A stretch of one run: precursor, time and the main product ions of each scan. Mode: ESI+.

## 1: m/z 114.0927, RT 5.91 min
81.0085=26%
95.2259=27%
114.0913=100%

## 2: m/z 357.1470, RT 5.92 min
109.1002=61%
112.0834=37%
125.1024=45%
135.1163=36%
153.1234=34%
163.0730=47%
204.1440=32%
217.1433=97%
263.2524=40%
298.2536=39%
317.1765=35%
321.2399=35%
355.2791=43%
357.1461=100%

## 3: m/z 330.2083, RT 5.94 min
94.0789=34%
95.0861=26%
109.1034=33%
125.0645=27%
137.1364=21%
149.0603=100%
150.1295=22%
169.1991=19%
195.1393=20%
232.2279=22%
248.2594=43%
268.2612=20%
269.2792=25%
313.1848=23%

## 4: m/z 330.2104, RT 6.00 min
147.1172=55%
149.0585=100%
149.1375=67%
213.1137=58%
231.2264=63%
235.1759=56%
239.2204=62%
248.2483=57%
268.2560=92%
283.1882=53%
289.1371=53%
295.2229=67%
313.2130=62%
328.2648=56%

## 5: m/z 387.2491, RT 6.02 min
85.0990=58%
87.0465=48%
95.0862=59%
109.1002=61%
117.0989=68%
149.1350=57%
173.1316=53%
183.1011=48%
210.0544=47%
257.1023=55%
289.2859=72%
353.2399=56%
385.2689=49%
387.2436=100%

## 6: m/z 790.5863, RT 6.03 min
115.0757=26%
117.0897=54%
118.1057=22%
122.0770=24%
123.1181=23%
128.9538=23%
167.0650=21%
249.1859=21%
291.2087=34%
401.1131=22%
519.3464=21%
637.3948=21%
687.1746=21%
790.5826=100%

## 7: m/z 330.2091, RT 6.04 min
149.0590=100%
169.0339=28%
179.1416=28%
185.0269=33%
197.0910=26%
233.0772=38%
235.1029=43%
268.2567=35%
297.0739=29%
303.2422=29%
313.2563=32%
314.2731=31%
319.0772=24%
328.3442=35%

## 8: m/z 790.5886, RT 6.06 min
117.0923=47%
157.1045=24%
190.1290=19%
263.2008=18%
291.2198=31%
341.2234=18%
349.2646=23%
373.1278=18%
482.7959=18%
489.2163=22%
489.2603=18%
731.3877=18%
740.5991=18%
790.5901=100%

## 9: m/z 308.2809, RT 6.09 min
95.0920=39%
121.0948=38%
137.0969=38%
141.1580=57%
151.0974=79%
152.0992=52%
165.0789=46%
179.0723=53%
224.9338=46%
229.2073=46%
253.1965=47%
291.2583=100%
291.2943=47%
306.2786=39%

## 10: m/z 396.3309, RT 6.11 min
89.0589=20%
133.0892=18%
239.1424=25%
239.1609=42%
240.1496=18%
296.2937=25%
335.1803=23%
368.0151=19%
377.1552=18%
379.3067=100%
379.3722=22%
380.3078=39%
385.1619=19%
396.3286=35%

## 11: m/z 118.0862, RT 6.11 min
117.8940=22%
118.0859=100%

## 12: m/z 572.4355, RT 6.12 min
87.0428=24%
89.0668=30%
95.0533=31%
125.0935=24%
149.0986=33%
209.1478=26%
303.1971=27%
308.9495=25%
365.1347=46%
365.2137=30%
443.2451=26%
556.4120=32%
570.4069=30%
572.4439=100%

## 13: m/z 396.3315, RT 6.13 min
93.0714=24%
101.0606=24%
147.1149=28%
155.1052=25%
239.1571=34%
243.1352=27%
249.1514=25%
261.1152=25%
296.3010=25%
297.2379=26%
319.1625=34%
329.2061=26%
379.1503=32%
379.3092=100%

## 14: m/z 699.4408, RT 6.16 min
109.0674=25%
216.0580=27%
242.1412=24%
276.1440=23%
389.2264=28%
451.1192=28%
453.1778=25%
453.3005=20%
483.3511=22%
552.2251=24%
601.4999=25%
606.0308=22%
607.4117=26%
699.4438=100%

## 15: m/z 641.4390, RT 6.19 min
89.0649=43%
137.1331=100%
165.0923=49%
196.0709=39%
203.1795=48%
229.1627=53%
315.2112=44%
339.1555=49%
354.2683=53%
540.3304=40%
605.4258=48%
623.4244=78%
624.4208=55%
641.4415=62%

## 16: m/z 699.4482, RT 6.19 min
102.0662=22%
135.1025=15%
184.0708=15%
227.1966=15%
245.1541=15%
250.8203=17%
363.2409=14%
394.3140=14%
439.3282=15%
482.2109=15%
502.3493=18%
550.5305=20%
697.3890=19%
699.4439=100%

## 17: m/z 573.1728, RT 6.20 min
109.0546=6%
109.1065=7%
149.0601=11%
187.1475=10%
193.0928=6%
210.1122=6%
221.1398=6%
265.1331=5%
343.1155=6%
367.2378=6%
381.1192=6%
521.3372=6%
570.8225=5%
573.1732=100%

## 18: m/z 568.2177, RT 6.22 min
105.0331=28%
143.1110=18%
145.1156=16%
149.0617=100%
150.0626=18%
193.0909=34%
221.1398=20%
335.2205=20%
341.1025=46%
342.1060=28%
372.1840=19%
387.1349=17%
501.2465=16%
553.3141=17%

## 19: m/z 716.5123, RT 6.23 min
101.0602=38%
117.0925=39%
163.1061=35%
217.1435=35%
227.1967=37%
235.0633=39%
331.1021=35%
365.1279=36%
365.2603=38%
371.1646=100%
372.1586=35%
383.1633=37%
699.4935=57%
716.5148=91%

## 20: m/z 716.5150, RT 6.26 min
92.8701=24%
107.0852=21%
177.1098=17%
369.2291=18%
371.1619=100%
372.1568=29%
373.1599=19%
373.2701=23%
389.1776=21%
443.1994=21%
465.2848=17%
493.2702=17%
699.4757=26%
716.5229=28%

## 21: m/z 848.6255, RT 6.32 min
117.0929=38%
163.0805=35%
203.1453=32%
233.1739=39%
234.0826=36%
283.2501=34%
326.2255=34%
365.1336=51%
369.1598=38%
403.8885=45%
502.2535=41%
798.5152=33%
810.0388=35%
848.6277=100%

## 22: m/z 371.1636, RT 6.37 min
101.0606=44%
123.0762=36%
153.1136=29%
171.1391=35%
221.1989=36%
230.2029=23%
239.2021=34%
268.2757=31%
269.0480=21%
290.3013=33%
294.1004=31%
337.2655=23%
353.1811=22%
371.1640=100%

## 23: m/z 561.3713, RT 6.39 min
87.0436=94%
122.0725=70%
144.0829=68%
190.1400=67%
221.1312=65%
247.2074=93%
319.7059=68%
441.2970=60%
465.3818=66%
482.3968=100%
505.8485=73%
508.6513=64%
555.3687=90%
555.6966=62%

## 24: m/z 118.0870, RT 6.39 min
109.5201=46%
118.0882=100%

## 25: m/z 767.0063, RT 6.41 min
87.0485=33%
133.0859=61%
146.0992=32%
155.0965=31%
221.1352=45%
247.2031=47%
292.2318=30%
343.2426=31%
442.7685=29%
547.3309=29%
757.9904=31%
765.3372=32%
765.4061=40%
767.0038=100%

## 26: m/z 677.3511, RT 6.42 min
89.0837=28%
122.0704=28%
200.1196=27%
218.1347=26%
253.1177=29%
276.1605=29%
292.2318=36%
373.3047=26%
423.2200=27%
514.3074=28%
549.0950=27%
670.4405=31%
674.4924=39%
677.3543=100%

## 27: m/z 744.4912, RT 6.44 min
134.0924=40%
155.1002=44%
159.1419=38%
177.1087=90%
177.1358=42%
209.1192=45%
311.2848=41%
323.1633=38%
336.2587=43%
409.3448=38%
462.7668=49%
601.1761=36%
724.3729=38%
744.4873=100%

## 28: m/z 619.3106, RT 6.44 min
103.0548=15%
144.0877=17%
163.1162=14%
184.0763=13%
243.1476=14%
248.2141=16%
310.2229=16%
343.2353=15%
345.1494=14%
369.6533=15%
499.3600=22%
568.3602=14%
617.3586=15%
619.3113=100%

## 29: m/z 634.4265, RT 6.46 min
133.0862=68%
134.0878=42%
177.1140=33%
289.2050=30%
350.2316=28%
513.3669=26%
556.4451=29%
557.4683=31%
625.9081=54%
626.4186=35%
631.4798=27%
631.5766=32%
632.4971=30%
634.4269=100%

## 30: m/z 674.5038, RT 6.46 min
121.0972=42%
171.1054=42%
177.1088=42%
227.1967=47%
247.2077=43%
307.2784=42%
340.1927=45%
372.1573=58%
445.3366=49%
453.3388=46%
557.3975=55%
575.4101=100%
576.4200=53%
674.5121=76%

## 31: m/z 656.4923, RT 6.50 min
89.0606=36%
99.0819=20%
126.1050=23%
133.0851=21%
157.1202=33%
167.1036=19%
184.0728=33%
227.2041=32%
233.1835=19%
449.3138=21%
470.3196=27%
611.4358=28%
653.4114=31%
656.4947=100%

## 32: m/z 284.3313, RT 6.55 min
99.1135=7%
111.1216=7%
121.1001=8%
138.9068=8%
155.1423=6%
157.1220=8%
169.9993=7%
219.2132=6%
231.7649=6%
247.2128=5%
248.2140=9%
265.2496=9%
265.2820=7%
284.3309=100%

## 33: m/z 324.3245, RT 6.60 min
88.9318=7%
115.0812=58%
165.1255=62%
195.1728=49%
247.2346=55%
265.2528=50%
283.2635=39%
287.7900=40%
309.9287=7%
322.2632=64%
324.3206=100%

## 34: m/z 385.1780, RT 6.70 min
148.0592=100%
150.1346=59%
155.1101=59%
160.1164=58%
177.0987=77%
205.1936=63%
207.1431=86%
257.1534=75%
291.2266=89%
296.1187=59%
330.0936=81%
343.2204=58%
370.2075=64%
383.1867=64%

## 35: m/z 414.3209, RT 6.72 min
97.1012=43%
116.9655=47%
120.0929=51%
176.1185=39%
267.1631=39%
271.1565=99%
283.2618=41%
294.0116=39%
297.2741=39%
314.1285=45%
353.1839=42%
388.2071=46%
395.3092=41%
397.2990=100%

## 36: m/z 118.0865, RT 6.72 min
117.0537=15%
118.0866=100%
118.1078=22%
118.1272=6%

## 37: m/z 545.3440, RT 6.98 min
107.0830=23%
109.0649=34%
171.1364=23%
216.0461=23%
279.1249=26%
300.1964=26%
315.1687=26%
329.2054=100%
330.2083=35%
343.2202=22%
356.0439=22%
419.8768=25%
460.2595=26%
503.1806=22%

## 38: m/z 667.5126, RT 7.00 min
101.0686=23%
124.0884=28%
239.8667=25%
247.1691=26%
277.1790=30%
339.2487=50%
340.2658=26%
351.2529=100%
352.2505=36%
426.2189=28%
513.9243=23%
620.3606=25%
656.4567=22%
664.4743=34%

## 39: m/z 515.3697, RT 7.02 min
89.0613=36%
117.0905=30%
177.1386=37%
177.8060=36%
189.1164=31%
221.1164=36%
221.1528=42%
399.2867=73%
400.2862=44%
442.2964=38%
457.3271=42%
505.8493=30%
513.3553=100%
515.3654=86%

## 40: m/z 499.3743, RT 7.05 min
89.0593=13%
113.1319=13%
208.9668=19%
227.1217=18%
265.1849=14%
270.1806=13%
291.0333=12%
347.1984=18%
347.2318=15%
441.8987=13%
464.3589=16%
481.3993=13%
497.3582=23%
499.3751=100%

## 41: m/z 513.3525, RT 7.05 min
101.0905=26%
117.0896=32%
118.0970=22%
159.1394=21%
189.1572=22%
232.1373=21%
257.1088=25%
333.1816=21%
343.2204=25%
428.2733=23%
435.3200=21%
495.3491=22%
498.4227=23%
513.3543=100%

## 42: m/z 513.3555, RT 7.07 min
99.0858=29%
133.0882=29%
159.0817=30%
175.1359=38%
232.1283=32%
257.0865=32%
322.1134=29%
427.3215=32%
451.5415=37%
489.8059=33%
495.3892=29%
508.5215=35%
510.3971=29%
513.3566=100%

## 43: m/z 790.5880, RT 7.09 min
89.0626=34%
133.0854=21%
134.0924=21%
177.1114=23%
183.2106=18%
184.0710=14%
209.1509=14%
296.0847=13%
349.2724=14%
439.6912=14%
471.2415=15%
668.5480=13%
773.5598=18%
790.5867=100%

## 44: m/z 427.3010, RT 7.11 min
101.0605=100%
111.0880=88%
120.9855=55%
127.0936=87%
147.1148=51%
155.0976=76%
206.1399=65%
207.0600=57%
223.1336=59%
293.8752=69%
303.1797=64%
324.3335=78%
370.2379=51%
425.2300=88%

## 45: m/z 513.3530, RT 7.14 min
99.0841=54%
118.0970=100%
175.1411=44%
179.1069=46%
241.1860=52%
273.1819=52%
319.2021=41%
341.2453=43%
416.8150=45%
418.7858=64%
435.3618=42%
495.4001=55%
510.3922=56%
513.3568=88%

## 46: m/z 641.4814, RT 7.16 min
89.0605=57%
107.0708=28%
117.0946=63%
133.0855=61%
165.0924=28%
168.1022=30%
233.1896=30%
255.2339=44%
271.2636=38%
284.9072=35%
397.2050=46%
513.3791=32%
638.4240=30%
641.4736=100%

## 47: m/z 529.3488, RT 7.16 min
133.0869=93%
183.2077=50%
239.1468=70%
327.2043=47%
435.2917=45%
435.3648=55%
452.3886=60%
466.3961=44%
509.4032=95%
510.4064=64%
511.4099=45%
526.4279=100%
527.4433=81%
529.3499=51%

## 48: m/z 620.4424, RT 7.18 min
283.2654=14%
304.2540=17%
321.1865=15%
365.2405=16%
400.1901=13%
417.3230=13%
447.3818=17%
475.9801=13%
524.4148=14%
527.3004=16%
556.9911=13%
559.3441=13%
581.4297=17%
620.4395=100%

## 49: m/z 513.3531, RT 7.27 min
124.1238=26%
149.0793=27%
151.1178=34%
183.1335=27%
209.1911=24%
210.1179=25%
289.1745=26%
290.1760=28%
292.1638=23%
319.1625=29%
368.2747=25%
445.1770=24%
511.3401=26%
513.3547=100%

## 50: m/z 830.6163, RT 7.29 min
115.0755=16%
155.1001=17%
157.1207=39%
159.1343=17%
231.1962=17%
273.2181=19%
397.2444=17%
424.2878=17%
796.4836=16%
814.5948=19%
826.1991=18%
826.5877=16%
827.0222=22%
830.6184=100%

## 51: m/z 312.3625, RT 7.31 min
91.0135=4%
121.0271=7%
121.1037=5%
123.1181=5%
135.1163=6%
155.0655=5%
188.1578=6%
209.1105=5%
239.1313=4%
255.1616=6%
275.8037=5%
282.0921=5%
298.1816=4%
312.3636=100%

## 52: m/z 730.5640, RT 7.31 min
101.0945=10%
117.0889=20%
146.0991=12%
155.0977=10%
157.1238=12%
173.1534=10%
210.1236=11%
377.2673=11%
425.3286=15%
461.1003=13%
633.4562=14%
713.5386=15%
714.5426=10%
730.5638=100%

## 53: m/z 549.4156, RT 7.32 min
117.0929=65%
118.0927=53%
123.1159=54%
175.1354=87%
176.1396=55%
189.9728=68%
204.1640=57%
213.1689=56%
233.1737=100%
262.1991=50%
273.1853=58%
331.2141=60%
391.1819=49%
540.8989=52%

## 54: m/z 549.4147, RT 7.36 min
101.1003=52%
111.1175=61%
117.0926=98%
118.0924=63%
175.1316=100%
204.1471=51%
209.1481=50%
215.1474=59%
224.1498=64%
311.1848=68%
329.1985=55%
372.2340=57%
407.2964=66%
547.3741=75%

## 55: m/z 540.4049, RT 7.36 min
133.0854=45%
175.1282=50%
190.0798=44%
203.1740=47%
279.2050=50%
282.2493=46%
291.2133=52%
384.0240=45%
441.2223=51%
469.4150=57%
500.2178=56%
523.4207=100%
524.4353=47%
537.3453=49%

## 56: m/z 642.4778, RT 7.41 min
101.0745=12%
115.1111=19%
133.0859=13%
162.1351=13%
167.1061=12%
173.1543=37%
235.1334=16%
314.1779=13%
333.1526=13%
353.2711=38%
354.2795=24%
634.7476=17%
639.4139=12%
642.4764=100%

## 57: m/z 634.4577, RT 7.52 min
86.1070=9%
124.0818=9%
165.0848=8%
267.2089=8%
270.3311=7%
283.2588=12%
350.2762=9%
355.2645=7%
410.6814=7%
456.2216=8%
515.2412=8%
631.5162=8%
632.0612=8%
634.4568=100%

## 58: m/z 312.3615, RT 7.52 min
87.0856=8%
90.0036=6%
97.9612=7%
111.1175=8%
135.0435=8%
136.0562=6%
146.0704=6%
151.9793=6%
153.1210=6%
161.0964=11%
203.1117=9%
253.8584=6%
268.2973=12%
312.3615=100%

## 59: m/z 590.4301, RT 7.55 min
121.0271=12%
149.0624=20%
209.1162=12%
275.1471=12%
287.1877=11%
309.1697=12%
333.2759=13%
399.2439=12%
445.3781=13%
510.4328=12%
529.2794=12%
540.6400=11%
587.4849=12%
590.4299=100%

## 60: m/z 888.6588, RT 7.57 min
113.0621=25%
131.1255=26%
175.1439=21%
184.8863=21%
215.1677=21%
233.1562=24%
311.2860=24%
316.9785=25%
493.1025=20%
530.2809=30%
708.1196=20%
759.4036=21%
842.5189=24%
888.6572=100%

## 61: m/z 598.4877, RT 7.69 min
117.0885=28%
133.0861=34%
199.1815=28%
204.1557=28%
225.1280=28%
235.0011=52%
241.0382=29%
291.2235=29%
293.1178=26%
379.2783=30%
505.2521=30%
581.4644=49%
589.7573=27%
598.4946=100%

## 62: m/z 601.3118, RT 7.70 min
133.0868=19%
168.1512=23%
197.1386=26%
221.1326=20%
233.0895=21%
233.1153=22%
259.0297=28%
269.2458=19%
315.0910=32%
483.1285=19%
502.2562=22%
527.2382=19%
599.2186=19%
601.3109=100%

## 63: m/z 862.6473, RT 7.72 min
133.0885=11%
173.1562=11%
218.9753=9%
229.1395=12%
255.0665=8%
364.2420=9%
500.3465=8%
563.3664=10%
671.8774=8%
815.3468=10%
833.5126=10%
846.6265=11%
860.6337=21%
862.6449=100%

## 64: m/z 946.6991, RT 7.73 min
140.0667=25%
157.1203=34%
159.1344=20%
373.2087=19%
455.3323=51%
484.3525=18%
487.2926=20%
511.3362=22%
521.3645=18%
572.2340=19%
579.8968=19%
889.4319=19%
943.9929=19%
946.7082=100%

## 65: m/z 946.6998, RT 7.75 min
117.0881=14%
144.0780=19%
157.1226=20%
183.0957=15%
215.1608=16%
233.1772=14%
276.1470=16%
367.2832=16%
455.3282=18%
497.3312=16%
498.2404=15%
744.0816=16%
943.9721=26%
946.6926=100%

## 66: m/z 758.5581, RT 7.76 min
118.0926=34%
133.0891=31%
177.1151=37%
228.1833=27%
265.1620=45%
283.2635=57%
284.2721=34%
289.1708=34%
383.2019=27%
411.8137=40%
415.0230=30%
490.3600=37%
633.2755=36%
758.5511=100%

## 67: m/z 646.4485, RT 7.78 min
82.9469=25%
105.0319=27%
121.1036=26%
149.0596=100%
151.1445=27%
167.0803=34%
295.2296=26%
313.2129=27%
372.2487=25%
595.4423=28%
626.9528=26%
629.4111=30%
636.4008=25%
646.4509=41%

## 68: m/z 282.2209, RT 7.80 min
105.0705=18%
127.0757=15%
134.1032=25%
141.1628=18%
165.9210=9%
175.1728=14%
210.1294=15%
211.1351=23%
220.1240=25%
242.2587=24%
243.0422=20%
282.2208=100%

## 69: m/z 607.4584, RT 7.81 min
101.0965=41%
117.0892=78%
136.1281=47%
175.1386=100%
186.1264=49%
233.1743=55%
271.2198=47%
279.7199=51%
302.2130=53%
395.3569=43%
447.3012=74%
462.7197=47%
534.3905=45%
604.4345=55%

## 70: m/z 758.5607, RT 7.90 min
115.1145=25%
116.1115=27%
173.1564=36%
199.1665=18%
231.1981=24%
237.1681=18%
249.2048=18%
333.1455=17%
508.3379=22%
755.0439=26%
756.5332=25%
756.6234=18%
757.0349=31%
758.5582=100%

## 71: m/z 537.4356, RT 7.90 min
89.0609=95%
133.0814=59%
177.1114=62%
184.0709=61%
195.1257=66%
266.9880=53%
283.3257=59%
327.1992=100%
391.2765=54%
431.3868=86%
493.4097=54%
506.7122=61%
519.3512=56%
537.4324=83%

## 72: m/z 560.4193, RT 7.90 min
111.1154=7%
233.1745=7%
278.1927=10%
286.0090=6%
310.9587=7%
339.3937=6%
357.3208=6%
373.0974=6%
407.8260=8%
491.3472=8%
557.4510=6%
558.4418=7%
558.5170=7%
560.4181=100%

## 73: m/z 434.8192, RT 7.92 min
81.0311=50%
95.0863=44%
115.1100=100%
115.1283=65%
118.0950=65%
126.1386=70%
141.1322=49%
173.1544=63%
243.1880=49%
267.1537=48%
283.2656=54%
292.2252=64%
297.1940=50%
377.2445=57%

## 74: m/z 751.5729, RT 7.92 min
101.0966=24%
115.1121=62%
117.0902=40%
145.1205=26%
173.1543=100%
174.1483=34%
175.1360=48%
190.1210=25%
231.1960=32%
269.7170=51%
270.2180=26%
540.9133=25%
743.5568=25%
751.5711=93%

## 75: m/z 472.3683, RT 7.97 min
140.0690=13%
149.0603=50%
179.1017=11%
187.1095=12%
189.1627=12%
191.1721=13%
221.1516=13%
293.8652=14%
341.6717=12%
367.3673=14%
376.3413=14%
470.3343=22%
470.3910=19%
472.3637=100%

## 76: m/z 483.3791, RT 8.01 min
137.1342=8%
149.1011=6%
194.1272=7%
219.1252=7%
259.1721=6%
397.3079=11%
411.6929=6%
419.3721=6%
445.3950=6%
467.3667=6%
481.2903=6%
481.3597=17%
481.4547=6%
483.3815=100%

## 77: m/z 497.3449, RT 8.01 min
107.0863=13%
112.0855=13%
179.0857=13%
235.1943=13%
244.1281=11%
313.2660=11%
325.1962=11%
326.2024=12%
339.2983=12%
373.3161=16%
373.7656=12%
477.8206=13%
495.3356=16%
497.3430=100%

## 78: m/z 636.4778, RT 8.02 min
117.0921=100%
186.1155=50%
192.8773=41%
223.1664=44%
233.1703=90%
244.1653=47%
284.9776=40%
291.2097=40%
302.2115=44%
302.7128=47%
308.7311=44%
487.3188=40%
619.9446=44%
630.9418=59%

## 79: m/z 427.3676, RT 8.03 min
81.0694=46%
109.1029=85%
110.0960=69%
149.1351=52%
153.1045=68%
161.1317=72%
175.1490=59%
244.8398=49%
273.2642=48%
311.2776=50%
367.3375=83%
367.3633=57%
384.3603=100%
427.3634=91%

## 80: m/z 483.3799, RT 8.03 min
93.0675=9%
136.8573=8%
195.0950=9%
218.9104=6%
279.2246=6%
281.8584=7%
312.7911=6%
315.2288=8%
348.3142=8%
400.7747=7%
406.3296=6%
421.9080=6%
481.3576=33%
483.3818=100%

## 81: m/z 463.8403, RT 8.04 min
81.0312=58%
95.0843=36%
97.1071=36%
99.0779=32%
115.1133=100%
157.1067=38%
167.0753=31%
173.1530=96%
175.1327=53%
193.1424=54%
214.1572=39%
272.2011=33%
307.2502=36%
359.2622=33%

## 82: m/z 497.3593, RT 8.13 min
76.0745=22%
115.1091=21%
139.1413=21%
183.1121=27%
203.1571=20%
244.1780=20%
367.3295=20%
381.2793=49%
382.2821=30%
411.3142=20%
423.2896=22%
439.3212=48%
494.4589=23%
497.3601=100%

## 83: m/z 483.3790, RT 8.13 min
132.9737=41%
156.1444=47%
178.1162=48%
184.8833=43%
200.9473=39%
206.9974=41%
243.1229=50%
297.2523=43%
340.2197=43%
458.1175=49%
472.2880=73%
476.3324=47%
481.3664=92%
483.3830=100%

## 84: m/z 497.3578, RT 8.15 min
81.0318=20%
87.0466=19%
152.0675=19%
185.0945=20%
189.0642=19%
190.1345=19%
193.1479=22%
231.2024=19%
381.2733=100%
395.2976=19%
439.3237=27%
440.1078=23%
459.3050=22%
497.3599=79%

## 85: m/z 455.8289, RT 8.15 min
115.1098=79%
117.0928=100%
139.1694=52%
153.9437=59%
154.1263=57%
173.1517=67%
175.1293=95%
204.1470=56%
214.1599=58%
254.1973=52%
289.2962=56%
396.3497=66%
438.3455=57%
453.4952=52%

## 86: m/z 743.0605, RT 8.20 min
81.0336=39%
115.1116=53%
117.0932=55%
134.1130=38%
173.1536=100%
212.1775=41%
269.7187=42%
272.2038=46%
280.1789=39%
406.3297=39%
503.3568=41%
602.5414=41%
736.1859=38%
741.5463=39%

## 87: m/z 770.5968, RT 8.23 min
90.0640=43%
123.1160=40%
125.1336=33%
131.0710=33%
133.0860=53%
183.1444=31%
249.1986=28%
265.1624=31%
347.1876=31%
348.2292=35%
430.2589=33%
455.3474=27%
465.3751=28%
770.6021=100%

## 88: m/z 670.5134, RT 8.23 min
123.0807=46%
133.0883=50%
135.1049=53%
147.1181=45%
152.0578=67%
177.1094=84%
233.1685=45%
237.1559=45%
251.1922=50%
302.2152=54%
328.7733=63%
384.7918=54%
667.9723=47%
670.5101=100%

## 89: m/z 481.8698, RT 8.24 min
101.0936=40%
115.1109=77%
117.0931=62%
151.1350=30%
166.1209=30%
173.1537=100%
173.1815=30%
175.1291=44%
195.1451=44%
231.1981=38%
233.1759=66%
347.3245=29%
463.3984=69%
464.3977=55%

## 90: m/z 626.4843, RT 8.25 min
101.0586=75%
133.0835=38%
163.1112=37%
175.9921=35%
226.9870=38%
227.1368=35%
229.1064=37%
403.8372=40%
479.0602=39%
498.8491=38%
521.9140=41%
565.5911=35%
581.4490=45%
626.4822=100%

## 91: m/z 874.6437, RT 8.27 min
115.1121=33%
173.1540=30%
231.2024=10%
244.8524=13%
253.9438=13%
283.2587=11%
283.2955=11%
297.2796=10%
681.4025=10%
704.6272=11%
727.1792=11%
768.2657=11%
790.6879=16%
874.6418=100%

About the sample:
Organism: Homo sapiens
MS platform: maXis
Treatment: common beauty products applied
Clinical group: healthy
Material: skin swab, Arm
Method: C18 positive ESI, maXis Q-TOF
Time: week 5.5
Project: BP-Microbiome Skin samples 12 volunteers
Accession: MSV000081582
